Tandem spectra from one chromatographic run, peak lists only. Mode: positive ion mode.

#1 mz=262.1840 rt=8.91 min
67.050 21
93.068 58
93.076 23
107.085 48
109.102 42
119.085 46
122.076 19
136.113 23
138.096 28
151.112 24
156.089 23
161.133 23
162.132 19
164.115 40
165.095 100
175.144 24
189.136 23
203.178 21
206.097 39
207.107 23
220.115 38
220.128 22
222.130 50
229.097 27
232.181 32
248.144 41
257.275 20
260.213 70

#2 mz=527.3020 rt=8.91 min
98.111 74
104.085 36
191.109 44
220.070 46
222.159 48
229.064 36
234.117 71
247.142 52
252.237 40
276.161 33
303.202 38
307.117 81
319.219 42
357.237 35
365.222 37
397.238 35
439.941 69
442.274 40
447.265 32
453.863 37
468.211 34
472.284 36
482.290 73
487.238 73
487.280 100
487.781 35
491.299 36
502.220 42

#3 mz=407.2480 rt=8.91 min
95.096 3
109.100 2
109.112 2
123.119 2
145.105 2
149.132 2
161.130 3
163.158 3
175.150 2
205.213 2
211.104 2
212.205 2
219.176 2
221.155 2
259.085 4
271.217 2
273.202 2
295.143 2
345.269 2
345.285 3
346.288 2
349.203 2
367.152 100
367.204 2
377.030 2
389.256 2
389.269 4
390.269 2

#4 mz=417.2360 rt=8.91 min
95.092 27
119.088 34
121.108 30
134.103 27
135.084 94
137.065 28
149.095 69
149.104 28
175.110 27
219.148 100
233.120 32
235.145 36
279.155 50
317.210 45
329.240 34
357.252 36
357.268 43
359.185 27
359.201 29
359.227 38
371.132 37
376.175 48
376.202 70
376.237 63
377.253 29
379.207 43
399.261 67
400.249 40

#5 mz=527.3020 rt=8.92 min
83.089 31
100.119 44
105.036 55
112.107 34
123.080 43
125.097 42
191.113 38
216.078 40
236.209 36
251.174 31
258.100 33
265.708 55
277.137 39
291.203 100
323.181 30
353.149 32
361.264 32
379.255 31
407.080 38
428.330 48
444.261 50
454.295 42
467.261 40
472.236 35
473.323 76
509.279 61
510.324 50
514.001 48

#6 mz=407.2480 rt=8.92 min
119.088 4
123.084 4
135.116 4
145.099 3
147.116 4
149.138 3
157.095 3
165.137 3
175.155 3
179.107 3
183.181 3
221.155 4
231.178 3
233.165 3
262.148 3
262.194 3
263.175 3
306.167 6
326.197 3
326.254 4
337.227 3
345.279 11
345.299 3
349.195 3
367.126 3
367.153 100
372.237 3
389.212 5

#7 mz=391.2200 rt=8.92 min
79.056 32
107.093 57
109.099 73
121.100 51
147.118 79
176.142 54
179.142 39
220.144 35
237.159 42
247.175 65
249.156 60
261.189 54
266.165 31
286.138 61
299.173 53
313.280 56
321.204 65
331.221 45
333.202 82
333.247 81
347.264 38
351.167 43
373.220 42
373.249 100
373.265 33
374.251 58
375.251 32
376.154 34

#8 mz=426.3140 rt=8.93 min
71.086 23
89.059 26
89.064 60
95.038 24
107.089 16
123.080 16
129.069 13
133.089 100
158.111 12
163.120 15
173.144 50
182.153 11
207.207 11
230.157 14
235.181 26
239.171 15
241.118 14
253.983 25
294.252 14
335.214 12
344.188 15
345.152 53
345.163 52
386.166 14
387.193 15
409.214 23
410.236 13
417.325 12

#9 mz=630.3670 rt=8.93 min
89.060 76
173.101 29
175.075 45
208.129 31
244.128 33
245.118 44
256.215 57
266.189 49
285.215 35
287.183 100
295.224 38
305.188 55
337.190 49
416.066 34
417.265 44
419.225 43
456.261 36
467.802 31
482.287 58
507.967 66
515.182 37
573.185 79
573.330 31
589.197 34
595.374 30
602.388 43
608.294 37
626.308 38

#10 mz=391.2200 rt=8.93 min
107.096 45
123.081 43
151.083 52
204.994 28
218.122 27
221.117 30
223.104 28
237.231 40
253.107 30
258.153 27
264.163 39
267.051 37
289.146 30
305.178 28
309.173 30
309.188 37
329.243 58
331.234 31
333.252 35
334.203 42
336.208 32
346.267 41
348.270 48
350.198 41
350.236 100
363.259 32
373.246 70
373.274 28

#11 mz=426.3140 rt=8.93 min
83.086 28
89.061 54
111.049 18
121.103 31
125.053 16
133.088 100
133.098 22
135.083 15
149.031 18
150.131 15
157.113 18
176.041 29
177.116 21
193.120 23
255.139 14
265.182 26
265.193 19
269.158 14
297.201 30
299.189 16
345.149 38
345.167 58
373.284 14
385.193 20
385.232 16
386.213 26
409.237 15
409.263 24

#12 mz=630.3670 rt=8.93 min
114.090 2
127.048 3
147.085 2
175.106 3
217.129 2
265.113 3
281.122 2
295.161 2
300.275 3
313.225 2
334.150 2
355.165 3
389.749 2
391.712 3
423.226 4
489.286 2
497.220 3
525.402 3
531.290 4
538.701 2
572.319 3
595.396 2
609.476 3
613.220 2
613.273 3
630.376 100

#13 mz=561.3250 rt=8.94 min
147.087 41
177.107 41
205.119 45
249.196 68
250.125 39
262.147 38
270.211 36
347.237 75
360.243 36
375.216 57
378.114 49
379.150 38
379.345 43
400.332 51
428.187 38
443.256 51
447.237 73
447.287 50
498.818 36
503.291 41
503.337 37
504.264 46
521.059 100
525.294 34
544.178 37
544.271 52
544.308 64
544.331 42

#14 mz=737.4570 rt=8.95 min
125.102 2
133.085 1
147.049 1
167.117 1
178.175 2
248.101 1
278.220 1
301.154 1
336.082 1
341.180 1
455.228 1
458.137 1
512.302 1
515.250 1
549.174 1
555.269 1
594.692 1
609.600 2
650.347 1
678.409 1
696.393 1
697.368 2
710.263 2
717.802 2
719.502 1
720.333 2
721.457 1
737.467 100

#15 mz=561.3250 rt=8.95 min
123.090 73
169.127 47
207.061 58
243.138 57
249.123 74
295.169 52
332.246 47
336.125 68
352.124 57
361.147 47
361.173 52
381.241 71
394.104 44
414.129 61
424.272 44
430.238 66
450.245 73
474.251 52
477.308 45
478.300 74
497.346 47
501.234 56
503.327 70
517.319 68
520.229 70
520.853 55
543.285 60
543.324 100

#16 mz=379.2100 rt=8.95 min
95.055 9
106.076 5
110.102 6
112.125 10
125.098 11
135.119 8
175.151 5
177.033 8
187.153 8
196.112 9
201.131 5
204.185 5
213.133 7
218.088 6
224.205 6
229.164 5
239.087 6
246.181 6
257.169 7
263.184 6
277.142 5
285.147 6
321.221 7
333.233 6
333.254 5
339.198 100
361.234 11
379.210 7

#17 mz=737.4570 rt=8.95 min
261.137 48
287.155 52
291.234 44
346.657 49
363.124 51
412.227 48
428.678 75
453.245 59
454.114 48
508.857 73
511.280 49
543.188 78
552.309 52
552.791 48
581.775 49
593.474 70
607.286 48
637.265 56
679.469 100
680.359 49
680.473 70
682.177 90
683.988 62
693.419 46
697.343 52
709.367 44
710.862 56
717.726 48

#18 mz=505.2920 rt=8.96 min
135.078 74
139.031 41
146.036 41
175.156 41
192.112 90
209.091 60
215.097 54
253.172 43
263.161 47
319.161 49
337.196 54
373.273 48
376.218 69
383.215 56
383.239 41
393.259 41
401.298 46
412.240 100
417.274 72
443.334 79
448.350 59
464.266 84
465.265 74
465.302 67
487.282 67
487.315 75
488.300 89
497.335 49

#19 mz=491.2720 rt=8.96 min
124.093 100
137.136 27
144.085 35
178.103 30
219.138 26
233.096 40
237.189 27
253.140 29
261.152 32
271.152 36
307.190 39
345.188 43
363.225 33
373.183 41
387.217 27
387.287 39
390.243 31
404.310 27
405.316 26
409.086 26
410.135 36
429.279 30
431.281 26
433.303 36
447.304 39
450.268 32
455.778 33
473.280 28

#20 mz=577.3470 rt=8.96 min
89.065 77
112.110 29
123.089 28
137.102 30
204.117 35
206.081 33
252.126 46
273.147 41
291.156 33
297.170 37
298.083 28
307.248 33
323.170 30
350.209 50
352.147 32
359.345 39
364.229 30
368.176 37
376.227 30
395.080 100
442.352 36
461.340 34
478.327 46
489.331 51
494.167 28
519.290 53
559.323 31
566.428 30

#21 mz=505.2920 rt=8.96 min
112.122 29
209.126 29
219.114 29
238.120 35
264.176 29
279.157 31
291.149 27
296.207 31
347.264 36
349.165 50
368.092 31
383.300 34
384.273 27
386.789 29
387.172 31
403.332 51
417.300 48
423.236 40
423.285 40
443.323 37
445.311 32
459.307 33
464.250 100
464.266 50
485.106 66
487.303 89
488.268 39
488.313 30

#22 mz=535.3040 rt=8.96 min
120.061 40
215.153 34
257.965 32
269.098 30
290.177 36
292.197 100
293.180 42
299.054 36
301.202 34
313.173 31
314.248 47
318.221 38
379.260 38
379.793 43
411.704 48
430.316 36
435.205 39
445.180 50
446.226 59
449.023 53
473.272 38
483.300 45
490.242 34
494.295 99
495.172 49
500.305 58
513.306 33
518.367 73

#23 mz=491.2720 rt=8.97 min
112.109 79
175.119 62
221.157 38
233.087 46
237.099 69
246.028 38
246.155 41
254.110 50
284.139 54
335.183 55
366.241 34
369.111 42
387.077 33
393.299 46
403.205 39
403.283 58
410.130 74
410.146 34
411.293 59
431.247 34
432.343 34
433.295 100
442.495 33
447.351 55
451.204 49
473.270 40
473.293 62
474.247 34

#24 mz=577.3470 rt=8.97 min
109.103 28
135.115 24
234.215 31
265.151 49
304.235 57
307.200 38
312.206 24
316.095 24
349.199 25
353.181 28
357.123 25
387.226 38
395.080 100
397.072 35
406.701 52
407.200 25
413.215 28
431.236 31
464.290 28
469.297 34
517.291 34
525.164 32
534.945 24
535.438 31
559.332 28
560.306 41
569.341 33
570.270 31

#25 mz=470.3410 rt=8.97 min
71.087 20
71.092 19
89.059 58
89.065 100
95.085 13
127.146 33
133.083 91
133.091 95
165.015 13
174.026 19
177.110 45
179.152 21
215.201 26
218.046 13
254.197 15
267.073 18
271.145 33
297.036 19
297.228 15
327.207 17
350.219 26
375.269 16
388.221 38
389.195 16
391.958 18
407.735 20
429.168 17
430.262 35

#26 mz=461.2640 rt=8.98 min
149.031 54
190.155 51
203.107 74
245.152 58
254.229 58
264.174 53
275.199 52
291.173 64
333.206 72
335.167 46
335.189 63
339.110 89
344.263 49
348.205 55
359.237 62
362.174 52
363.243 100
368.115 61
375.160 55
380.174 67
381.147 52
381.177 56
401.255 47
403.271 57
426.261 62
426.277 51
433.292 69
443.283 53

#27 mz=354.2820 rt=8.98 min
109.030 77
121.105 58
124.134 39
126.130 32
133.031 55
133.063 49
135.077 58
135.125 43
151.081 49
152.037 62
157.104 32
159.037 42
163.152 63
171.089 33
208.126 35
214.097 50
223.171 33
225.113 68
226.124 40
226.150 36
235.051 40
254.872 100
255.873 45
299.104 35
306.325 39
308.296 57
319.185 75
354.285 37

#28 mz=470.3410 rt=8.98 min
85.104 28
89.061 59
121.073 12
133.082 28
133.091 100
134.092 11
150.113 11
171.177 13
177.112 30
207.067 13
218.193 11
219.039 10
221.136 11
237.189 12
239.146 9
255.117 9
273.152 10
275.110 13
278.232 10
326.227 12
372.297 18
378.289 10
384.263 11
388.216 9
407.225 11
429.239 10
431.243 19
470.341 16

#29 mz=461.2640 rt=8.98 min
137.132 21
140.122 21
190.157 81
235.140 19
249.218 19
257.134 23
263.171 28
265.148 34
266.186 23
291.195 19
292.100 23
300.168 19
319.182 18
321.214 21
323.134 20
325.063 18
357.787 33
360.249 23
373.283 29
401.228 32
401.268 28
403.249 19
415.287 34
417.304 25
433.241 23
443.265 29
443.291 43
461.257 100

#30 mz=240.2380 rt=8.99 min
58.065 37
70.066 40
72.076 18
77.040 30
91.056 64
95.086 42
96.994 50
97.102 25
103.052 18
105.070 50
108.992 19
109.049 74
119.019 21
121.067 31
128.062 30
129.059 22
129.073 87
136.072 21
137.076 21
142.079 67
155.089 28
157.078 20
158.106 100
159.025 19
159.113 34
170.069 22
207.115 44
209.136 22

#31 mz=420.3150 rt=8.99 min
83.087 22
100.111 100
107.089 10
127.112 9
130.090 9
158.110 6
168.025 6
189.124 6
190.130 6
212.138 7
222.210 6
227.191 6
242.133 7
245.141 9
255.099 6
273.099 7
334.117 6
349.275 8
358.272 6
361.188 6
363.242 7
363.252 11
379.273 6
380.228 6
381.146 10
403.255 7
403.271 8
403.283 7

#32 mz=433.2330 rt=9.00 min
121.111 63
173.132 43
183.147 58
220.147 52
223.131 43
262.195 63
265.180 55
295.156 58
300.174 53
303.128 44
319.236 97
325.185 51
327.238 83
335.172 49
337.206 45
345.138 57
351.230 53
355.226 60
387.243 46
387.283 50
388.181 46
389.280 70
393.249 65
414.365 57
415.246 59
415.273 50
415.286 100
415.361 81

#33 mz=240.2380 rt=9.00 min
71.051 15
72.080 22
91.054 51
91.060 17
103.050 16
105.066 26
105.073 15
107.089 38
109.087 18
111.122 33
128.061 38
128.070 26
129.069 62
131.018 18
133.031 20
143.082 60
155.089 36
156.090 19
157.105 39
158.102 100
165.066 25
171.076 18
171.083 24
172.089 49
185.134 19
199.149 28
211.061 18
226.069 21

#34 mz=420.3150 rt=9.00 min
83.084 13
100.113 100
114.093 6
119.085 5
127.073 4
142.946 5
159.113 4
198.142 4
207.068 6
237.149 7
241.068 4
291.128 8
293.229 6
303.232 4
315.184 13
320.218 5
335.188 7
335.214 4
337.695 4
338.207 5
361.239 5
363.257 7
375.260 7
379.251 6
385.165 4
391.194 4
403.232 4
403.282 5

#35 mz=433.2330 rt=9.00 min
123.082 35
139.043 24
159.122 48
213.112 21
219.112 40
233.151 100
237.192 26
247.174 21
251.102 21
263.157 27
265.178 77
267.122 26
293.166 25
304.146 24
321.229 35
322.273 23
338.232 30
360.218 28
362.254 24
373.234 25
375.202 22
375.245 77
377.297 21
415.288 22
415.358 35
416.244 32
416.285 52
416.924 21

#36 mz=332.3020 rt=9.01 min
58.064 1
91.055 87
92.057 5
95.086 1
240.269 100
241.274 13
268.177 1

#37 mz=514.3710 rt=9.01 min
71.087 26
89.057 48
89.063 100
117.090 16
133.087 96
133.096 32
171.174 25
177.108 24
177.115 44
179.125 17
215.149 15
221.135 29
283.174 15
299.355 15
322.006 20
327.166 15
341.168 15
344.196 51
351.133 80
375.213 17
392.161 30
422.275 16
445.240 17
471.322 17
473.264 26
479.316 16
497.231 15
497.285 25

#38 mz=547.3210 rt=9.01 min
119.089 16
121.104 29
133.087 18
139.074 16
147.113 22
179.058 15
197.127 21
212.101 15
218.123 18
220.188 20
238.154 18
251.195 32
277.212 26
295.114 16
306.776 19
335.236 17
336.664 100
366.829 23
405.175 18
443.743 16
447.714 37
487.297 19
499.253 24
503.282 90
516.381 20
529.227 22
530.367 38
533.132 22

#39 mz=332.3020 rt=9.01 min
58.063 2
58.067 2
58.071 1
91.055 100
92.057 2
107.085 1
149.030 1
159.116 1
166.116 1
209.136 1
240.270 82
241.272 16
251.253 1
305.192 2
314.283 1

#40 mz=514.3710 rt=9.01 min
85.101 15
89.060 82
117.097 14
133.085 100
171.171 13
171.178 46
177.111 12
177.123 13
215.214 11
223.121 11
262.147 12
272.136 9
295.113 15
299.210 9
320.193 10
351.123 32
351.136 91
356.197 17
370.171 10
382.274 9
392.153 9
415.194 10
415.264 9
462.237 10
462.264 9
468.349 9
486.241 21
497.278 9

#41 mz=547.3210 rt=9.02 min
95.085 3
147.084 5
204.155 4
206.173 4
232.098 4
246.160 10
268.134 5
274.208 3
281.163 5
293.215 4
303.209 5
304.208 3
323.111 5
327.194 3
335.169 4
350.210 4
375.206 3
408.742 5
410.284 3
442.239 4
463.317 3
487.293 7
489.327 3
507.212 6
528.931 3
529.323 4
538.320 15
547.324 100

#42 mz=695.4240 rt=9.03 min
237.116 1
288.172 2
306.153 1
437.206 1
470.245 1
511.206 1
526.219 1
532.237 1
535.023 1
555.377 1
557.634 1
567.403 1
569.270 1
571.991 2
584.449 1
590.276 1
595.828 1
597.218 1
614.938 1
634.081 1
635.398 1
650.320 1
655.096 1
661.410 1
665.378 2
677.291 1
677.439 1
695.434 100

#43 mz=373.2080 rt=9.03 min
91.054 23
123.091 28
131.086 16
133.065 31
138.128 17
149.138 15
150.099 22
151.056 27
158.099 14
177.141 18
186.964 15
200.975 16
201.165 13
213.136 13
221.196 18
231.143 22
245.180 13
266.169 15
283.154 16
283.266 56
284.114 17
284.269 100
290.217 15
291.252 14
315.192 23
315.204 13
345.719 23
356.243 29

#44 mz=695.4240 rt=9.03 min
209.143 29
238.149 31
289.160 28
323.193 34
373.171 31
374.131 46
381.201 29
390.305 35
393.264 32
430.192 33
458.341 49
483.136 48
484.300 36
554.809 85
562.731 43
578.332 33
581.829 33
609.840 43
634.247 47
634.422 31
637.308 40
655.301 44
668.034 34
673.295 40
673.353 71
677.314 100
677.523 32
678.279 50

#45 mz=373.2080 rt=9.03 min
105.076 10
107.072 15
112.116 11
114.094 13
123.118 13
127.074 15
133.084 11
136.928 11
176.115 14
177.092 10
179.114 14
187.159 14
191.153 12
199.125 12
242.278 16
249.065 15
261.134 15
281.199 13
284.096 14
284.270 100
289.164 20
299.270 13
309.249 13
315.196 17
333.202 43
333.242 19
340.146 14
356.291 16

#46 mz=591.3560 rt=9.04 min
105.073 26
175.122 43
191.110 24
205.067 30
266.194 24
286.151 36
293.217 50
317.205 28
326.178 24
355.257 29
363.341 30
414.260 52
415.057 39
419.208 34
431.256 51
451.227 100
451.241 37
467.071 26
476.014 34
498.261 33
531.266 61
531.331 30
533.199 28
551.250 28
552.318 27
573.340 29
573.356 39
574.327 28

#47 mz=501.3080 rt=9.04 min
95.051 3
114.134 3
160.988 3
183.127 5
206.046 90
207.046 4
219.107 2
241.088 3
263.173 7
270.151 3
274.099 3
285.160 3
296.297 100
297.299 10
297.316 2
305.114 4
305.180 3
334.235 2
344.174 2
349.201 3
363.335 25
364.342 10
370.189 3
372.224 4
375.269 4
420.135 3
443.214 4
493.275 2

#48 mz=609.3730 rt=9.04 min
111.047 1
227.134 2
229.164 1
235.119 1
253.045 1
265.099 1
266.117 1
291.199 1
291.241 1
343.226 100
344.228 13
367.160 1
372.756 2
375.261 1
409.134 2
413.237 1
424.194 1
492.312 1
500.052 1
515.789 1
520.601 1
551.290 2
562.862 1
567.372 2
573.432 2
591.381 2
593.320 1
609.372 11

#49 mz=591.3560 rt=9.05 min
126.062 42
149.028 44
207.066 89
256.184 48
325.133 55
334.168 48
362.245 82
381.129 48
381.192 51
388.231 47
391.230 58
401.352 73
413.289 64
419.190 42
419.204 100
439.277 57
443.302 44
451.237 72
451.898 48
461.184 54
483.329 48
513.398 42
516.355 41
531.335 67
532.141 51
550.788 58
555.373 63
574.255 57

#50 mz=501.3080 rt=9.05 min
149.019 2
160.986 4
179.181 1
188.033 3
188.045 2
195.122 3
206.048 100
207.051 5
254.146 3
271.093 2
272.217 2
279.216 2
296.296 89
297.291 2
297.301 3
341.349 6
345.231 3
360.147 2
363.324 7
363.338 19
363.351 5
364.343 7
379.108 2
409.042 2
427.173 2
457.290 3
461.110 2
484.304 2

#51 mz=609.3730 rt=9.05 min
121.071 1
125.106 1
132.065 2
195.107 2
271.222 2
277.139 1
281.164 2
299.266 1
302.217 2
311.043 2
327.094 1
333.221 1
343.226 100
344.208 1
344.230 13
419.201 1
425.249 1
427.298 1
452.247 1
521.266 1
553.247 1
554.237 2
568.274 1
599.876 2
600.373 1
601.863 1

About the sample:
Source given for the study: cover crops
Preparation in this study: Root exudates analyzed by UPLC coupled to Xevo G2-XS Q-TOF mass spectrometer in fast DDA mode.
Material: root exudate
Data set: CoverCrop RootExudates LCMS/MS DDA
Keywords: cover crops
